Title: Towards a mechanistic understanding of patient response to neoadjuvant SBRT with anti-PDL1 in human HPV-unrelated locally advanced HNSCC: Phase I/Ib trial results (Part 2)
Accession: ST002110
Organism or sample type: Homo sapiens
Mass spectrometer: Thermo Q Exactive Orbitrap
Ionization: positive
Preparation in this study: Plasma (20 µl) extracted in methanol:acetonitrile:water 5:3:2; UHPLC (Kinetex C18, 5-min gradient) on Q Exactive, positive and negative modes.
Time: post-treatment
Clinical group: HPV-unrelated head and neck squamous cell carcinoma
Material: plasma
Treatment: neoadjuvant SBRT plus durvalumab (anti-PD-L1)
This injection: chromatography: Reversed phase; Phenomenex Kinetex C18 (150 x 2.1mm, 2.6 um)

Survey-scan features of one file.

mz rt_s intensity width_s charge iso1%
138.495 239 9.1e4 7 - -
125.956 239 9.0e4 15 - -
191.962 239 9.0e4 8 - -
69.495 239 8.1e4 2 - -
87.509 239 6.8e4 3 - -
172.990 239 1.1e5 7 - -
235.973 239 1.0e5 2 - -
112.986 239 7.0e4 12 - -
67.996 239 1.6e5 4 - -
99.514 239 8.9e4 6 - -
173.953 239 8.7e4 10 - -
187.007 239 7.4e4 4 - -
90.504 239 6.3e4 4 - -
286.891 239 6.1e4 4 - -
331.913 239 4.2e5 10 - -
142.962 239 2.2e5 7 - -
109.989 239 1.4e5 4 - -
131.022 239 1.2e5 5 - -
298.829 239 1.0e5 5 - -
242.022 239 9.9e4 10 - -
202.016 239 6.5e4 6 - -
135.992 240 3.6e5 16 - -
105.520 240 2.2e5 8 - -
103.955 240 2.1e5 18 - -
140.962 240 2.0e5 11 - -
327.918 240 9.2e4 8 - -
191.978 240 6.0e4 4 - -
183.985 240 2.6e5 8 - -
170.977 240 9.2e4 7 - -
220.040 240 8.4e4 4 - -
211.004 240 7.9e4 6 - -
96.961 241 4.1e5 6 - -
98.961 241 3.9e5 5 - -
299.912 241 3.5e5 9 - -
126.955 241 3.1e5 17 - -
125.964 241 2.9e5 12 - -
153.011 241 2.9e5 11 - -
330.915 241 2.7e5 8 - -
197.001 241 2.4e5 7 - -
193.989 241 2.0e5 14 - -
169.006 241 1.8e5 11 - -
125.972 241 1.8e5 18 - -
127.972 241 1.5e5 18 - -
170.985 241 1.4e5 4 - -
165.994 241 1.3e5 11 - -
307.889 241 1.2e5 3 - -
332.911 241 1.1e5 4 - -
325.860 241 8.9e4 13 - -
313.853 241 8.9e4 3 - -
285.933 241 6.8e4 3 - -
343.852 241 6.7e4 4 - -
173.000 241 6.5e4 5 - -
254.067 241 5.4e4 3 - -
179.994 241 4.9e4 3 - -
304.891 241 4.1e5 9 - -
127.967 241 3.8e5 22 - -
138.480 241 3.2e5 6 - -
234.956 241 2.7e5 11 - -
201.991 241 2.1e5 15 - -
142.984 241 1.7e5 7 - -
276.896 241 1.7e5 13 - -
296.859 241 1.7e5 8 - -
217.954 241 1.6e5 10 - -
189.980 241 1.5e5 14 - -
316.891 241 1.4e5 3 - -
112.956 241 1.2e5 16 - -
145.954 241 1.1e5 8 - -
212.012 241 1.0e5 5 - -
129.951 241 1.0e5 15 - -
184.933 241 1.0e5 6 - -
100.932 241 9.6e4 10 - -
289.889 241 9.3e4 4 - -
144.043 241 8.5e4 16 - -
284.833 241 7.9e4 4 - -
252.936 241 7.7e4 4 - -
159.962 241 7.1e4 21 - -
166.004 241 2.6e5 18 - -
247.943 241 1.3e5 7 - -
183.982 241 1.3e5 3 - -
78.999 241 1.0e5 8 - -
105.016 241 9.7e4 4 - -
251.928 241 7.8e4 10 - -
108.524 241 7.6e4 3 - -
266.122 241 7.4e4 11 - -
119.957 241 6.6e4 10 - -
202.509 242 1.4e5 5 - -
184.961 242 1.3e5 12 - -
170.981 242 1.1e5 18 - -
94.547 242 6.5e4 3 - -
295.896 242 1.5e5 17 - -
302.896 242 6.4e4 3 - -
83.930 242 5.9e4 6 - -
404.816 242 5.5e4 2 - -
147.970 243 3.2e5 4 - -
138.991 243 2.0e5 3 - -
145.035 243 1.6e5 27 - -
267.901 243 1.4e5 14 - -
192.990 243 1.3e5 16 - -
235.973 243 1.1e5 5 - -
228.986 243 1.1e5 8 - -
258.886 243 9.4e4 10 - -
108.961 243 8.6e4 8 - -
280.932 243 8.5e4 9 - -
292.867 243 7.0e4 4 - -
191.978 243 5.5e4 7 - -
197.013 243 5.3e4 4 - -
182.962 243 1.7e5 15 - -
240.039 243 5.4e4 5 - -
224.076 243 3.9e5 13 - -
154.967 243 2.4e5 8 - -
113.518 243 1.4e5 3 - -
133.033 243 1.3e5 5 - -
120.025 243 1.1e5 2 - -
221.994 243 9.8e4 2 - -
94.502 243 7.8e4 3 - -
164.006 243 7.4e4 18 - -
284.834 243 7.1e4 5 - -
179.506 243 6.9e4 3 - -
251.074 243 6.6e4 10 - -
85.067 243 5.0e4 2 - -
152.478 243 4.7e4 3 - -
200.991 244 2.1e5 13 - -
109.989 244 1.2e5 12 - -
243.038 244 7.6e4 9 - -
238.462 244 6.5e4 2 - -
191.996 244 9.3e4 6 - -
108.523 244 6.7e4 2 - -
187.984 244 5.3e4 10 - -
113.021 244 5.1e4 3 - -
187.960 245 7.7e4 15 - -
307.889 245 7.3e4 8 - -
134.530 245 4.7e4 2 - -
197.992 245 3.2e5 16 - -
156.966 245 2.2e5 18 - -
72.937 245 2.2e5 2 - -
293.855 245 6.9e4 9 - -
185.115 245 1.9e5 18 - -
121.971 245 8.2e4 19 - -
230.982 245 7.7e4 16 - -
141.952 245 6.9e4 5 - -
205.045 246 1.4e5 15 - -
120.025 246 9.0e4 1 - -
303.900 246 4.7e4 3 - -
275.889 246 3.9e4 3 - -
210.024 246 4.3e5 17 - -
84.057 246 2.7e5 2 - -
217.998 246 1.2e5 13 - -
113.518 246 1.1e5 4 - -
94.547 246 9.6e4 2 - -
306.891 246 9.4e4 16 - -
332.977 246 6.0e4 26 - -
219.019 246 6.0e4 5 - -
186.930 246 5.5e4 5 - -
284.910 246 5.0e4 4 - -
219.951 246 4.9e4 13 - -
188.998 247 1.8e5 18 - -
105.091 247 1.3e5 33 - -
184.485 247 7.1e4 10 - -
112.988 247 6.9e4 12 - -
81.053 247 4.6e4 6 - -
164.995 247 1.5e5 16 - -
189.997 247 1.5e5 19 - -
236.938 247 1.2e5 15 - -
183.982 247 5.6e4 5 - -
180.044 247 5.3e4 5 - -
278.897 247 4.7e4 13 - -
209.003 247 4.0e4 13 - -
236.473 247 4.0e4 2 - -
153.033 247 3.9e4 4 - -
217.985 247 3.8e4 4 - -
162.002 247 2.0e5 17 - -
169.997 247 2.0e5 21 - -
204.024 247 1.7e5 16 - -
172.996 247 1.0e5 3 - -
181.996 247 9.3e4 6 - -
277.965 247 7.6e4 12 - -
240.987 247 7.2e4 15 - -
84.057 248 2.3e5 7 - -
191.993 248 1.1e5 15 - -
153.948 248 6.1e4 3 - -
208.028 248 5.8e4 9 - -
254.067 248 5.1e4 3 - -
183.029 248 5.0e4 4 - -
245.034 248 3.4e4 2 - -
214.003 248 1.3e5 19 - -
191.983 248 4.9e4 6 - -
229.011 248 4.9e4 11 - -
354.012 248 4.3e4 3 - -
202.974 248 4.0e4 4 - -
277.859 248 3.9e4 3 - -
163.998 249 1.5e5 14 - -
117.028 249 1.4e5 4 - -
320.886 249 1.1e5 2 - -
181.033 249 6.5e4 15 - -
142.123 249 4.8e4 14 - -
159.006 249 4.4e4 3 - -
189.959 249 3.4e5 19 - -
161.003 249 1.9e5 17 - -
191.956 249 1.1e5 19 - -
149.966 249 9.0e4 18 - -
204.967 249 7.9e4 31 - -
156.981 249 6.3e4 10 - -
176.927 249 6.0e4 18 - -
333.914 249 5.3e4 11 - -
322.949 249 4.8e4 24 - -
289.889 249 4.6e4 6 - -
191.962 249 4.5e4 11 - -
536.165 249 4.2e4 15 - -
173.078 249 3.4e4 5 - -
78.999 249 3.3e4 3 - -
284.833 250 4.3e4 7 - -
118.065 250 3.5e4 3 - -
91.507 250 5.2e4 3 - -
223.080 250 3.7e4 2 - -
114.055 250 3.3e4 2 - -
68.993 250 2.6e5 5 - -
209.028 250 3.2e4 4 - -
113.518 251 5.3e4 6 - -
202.029 251 4.1e4 2 - -
224.039 251 3.5e4 5 - -
199.001 251 3.4e4 6 - -
275.889 251 3.3e4 7 - -
172.996 251 7.9e4 12 - -
162.984 251 6.0e4 6 - -
212.021 251 4.2e4 5 - -
136.022 252 3.5e4 4 - -
94.065 252 3.2e4 24 - -
127.075 252 2.8e4 3 - -
130.050 253 4.2e4 3 - -
153.033 253 4.7e4 12 - -
125.096 253 3.3e4 11 - -
252.936 253 2.9e4 3 - -
98.984 253 1.6e5 41 - -
157.948 253 3.5e4 7 - -
183.029 253 3.4e4 6 - -
149.060 253 3.0e4 3 - -
245.034 253 3.0e4 4 - -
141.951 254 3.2e4 3 - -
88.503 254 4.1e4 8 - -
323.883 254 3.8e4 4 - -
311.856 254 3.4e4 2 - -
238.927 254 3.0e4 5 - -
334.911 255 4.4e4 7 - -
132.035 255 7.9e4 3 - -
124.978 255 3.9e4 22 - -
118.028 255 3.6e4 7 - -
172.992 255 2.7e4 2 - -
209.946 256 3.9e4 3 - -
138.980 256 3.5e4 2 - -
73.532 256 2.9e4 4 - -
153.127 256 2.8e4 5 - -
187.984 256 2.7e4 3 - -
112.520 256 1.8e5 2 - -
236.956 256 4.5e4 21 - -
237.954 256 4.3e4 12 - -
201.972 256 2.9e4 2 - -
234.947 256 2.8e4 3 - -
207.985 256 2.4e4 3 - -
113.518 257 3.6e4 3 - -
129.055 257 3.4e4 27 - -
289.889 257 3.1e4 8 - -
159.006 257 3.1e4 9 - -
136.022 257 3.2e4 10 - -
187.931 257 3.0e4 2 - -
174.128 257 2.7e4 2 - -
132.035 258 5.2e4 1 - -
191.001 258 2.9e4 4 - -
216.131 258 2.6e4 3 - -
183.985 259 5.0e4 3 - -
101.011 259 3.4e4 4 - -
157.122 259 3.2e4 3 - -
184.946 259 2.9e4 2 - -
297.897 259 2.5e4 4 - -
96.515 259 3.1e4 10 - -
238.927 259 2.6e4 5 - -
121.966 260 2.3e4 4 - -
112.520 260 1.7e5 9 - -
111.092 260 5.2e4 36 - -
334.911 260 3.7e4 9 - -
138.980 260 2.7e4 9 - -
99.092 260 2.5e4 2 - -
184.018 260 2.5e4 2 - -
270.900 260 2.1e4 3 - -
118.065 261 2.4e4 7 - -
101.011 262 2.8e4 9 - -
110.522 262 4.4e5 2 - -
285.867 262 3.0e4 4 - -
293.855 262 2.5e4 3 - -
206.988 262 2.2e4 4 - -
145.980 262 3.4e4 15 - -
209.004 262 3.4e4 4 - -
148.097 262 3.2e4 3 - -
148.933 262 3.0e4 8 - -
143.107 262 2.7e4 5 - -
112.988 262 2.7e4 4 - -
181.122 262 2.5e4 9 - -
99.080 262 2.4e4 4 - -
151.075 262 2.3e4 3 - -
167.963 262 2.3e4 2 - -
183.986 263 4.3e4 2 - -
207.985 263 2.3e4 3 - -
159.989 263 2.0e4 3 - -
122.060 264 2.8e4 9 - -
110.522 265 3.5e5 4 - -
278.896 265 2.4e4 3 - -
103.955 265 2.3e4 7 - -
73.065 266 3.0e4 6 - -
235.169 266 2.8e4 37 - -
163.075 266 2.6e4 5 - -
193.999 266 2.3e4 5 - -
135.117 266 2.2e4 3 - -
194.117 266 3.4e4 14 - -
221.994 266 2.8e4 3 - -
138.991 266 2.7e4 3 - -
83.536 266 2.6e4 9 - -
111.080 266 2.6e4 5 - -
296.862 266 2.3e4 3 - -
198.978 266 2.3e4 5 - -
135.101 266 2.2e4 15 - -
212.003 266 3.6e4 39 - -
99.092 266 2.6e4 13 - -
90.008 267 3.5e4 7 - -
129.102 267 3.1e4 3 - -
91.028 267 2.8e4 4 - -
116.082 267 2.7e4 14 - -
203.994 268 2.7e4 19 - -
158.081 268 2.4e4 3 - -
187.960 268 2.2e4 8 - -
159.006 269 2.9e4 17 - -
225.987 269 2.1e4 2 - -
142.097 269 2.9e4 23 - -
136.022 269 2.5e4 13 - -
183.985 269 2.3e4 2 - -
110.522 269 2.4e5 1 - -
129.979 269 2.9e4 32 - -
354.932 269 2.2e4 3 - -
113.107 269 2.2e4 4 - -
166.980 270 2.3e4 7 - -
91.028 270 2.2e4 6 - -
334.911 270 2.8e4 3 - -
112.076 270 2.3e4 9 - -
101.096 270 2.2e4 3 - -
179.990 270 2.2e4 4 - -
135.992 270 2.1e4 3 - -
270.899 270 1.8e4 2 - -
110.522 271 1.9e5 2 - -
94.545 271 2.0e4 3 - -
183.029 271 1.9e4 2 - -
138.980 272 2.8e4 24 - -
164.002 272 2.4e4 3 - -
187.984 272 2.3e4 4 - -
139.039 273 2.5e4 22 - -
171.138 273 2.2e4 1 - -
159.945 273 1.9e4 5 - -
110.522 273 1.7e5 2 - -
290.977 273 3.1e4 29 - -
198.978 273 2.9e4 1 - -
183.985 273 2.4e4 3 - -
252.174 273 2.0e4 4 - -
205.107 274 3.1e4 4 - -
225.987 274 2.4e4 3 - -
110.009 274 2.3e4 6 - -
170.977 274 2.1e4 5 - -
110.522 275 1.4e5 2 - -
148.933 275 2.8e4 11 - -
322.948 275 2.7e4 3 - -
297.897 275 2.6e4 7 - -
167.963 275 2.6e4 9 - -
334.911 275 2.3e4 4 - -
271.226 275 2.0e4 3 - -
217.959 275 3.4e4 38 - -
130.533 275 2.7e4 2 - -
166.980 275 2.7e4 17 - -
190.050 275 2.6e4 7 - -
195.138 275 2.2e4 18 - -
110.060 275 1.7e4 3 - -
156.077 275 1.6e4 4 - -
158.081 276 2.5e4 6 - -
106.050 276 2.0e4 3 - -
217.998 276 1.9e4 2 - -
211.131 276 2.0e4 5 - -
99.014 276 1.3e5 2 - -
83.536 277 2.4e4 6 - -
97.040 277 2.4e4 15 - -
181.122 277 2.1e4 3 - -
173.030 277 2.0e4 14 - -
192.022 277 1.8e4 4 - -
198.978 278 2.2e4 7 - -
152.036 278 2.0e4 3 - -
163.940 278 1.9e4 6 - -
177.956 278 2.7e4 14 - -
199.998 278 2.4e4 3 - -
208.039 278 2.0e4 4 - -
101.096 279 1.8e4 6 - -
99.014 279 1.3e5 4 - -
101.011 279 3.2e4 6 - -
96.515 280 2.5e4 6 - -
322.949 280 2.1e4 3 - -
159.113 280 2.0e4 4 - -
83.049 280 1.8e4 2 - -
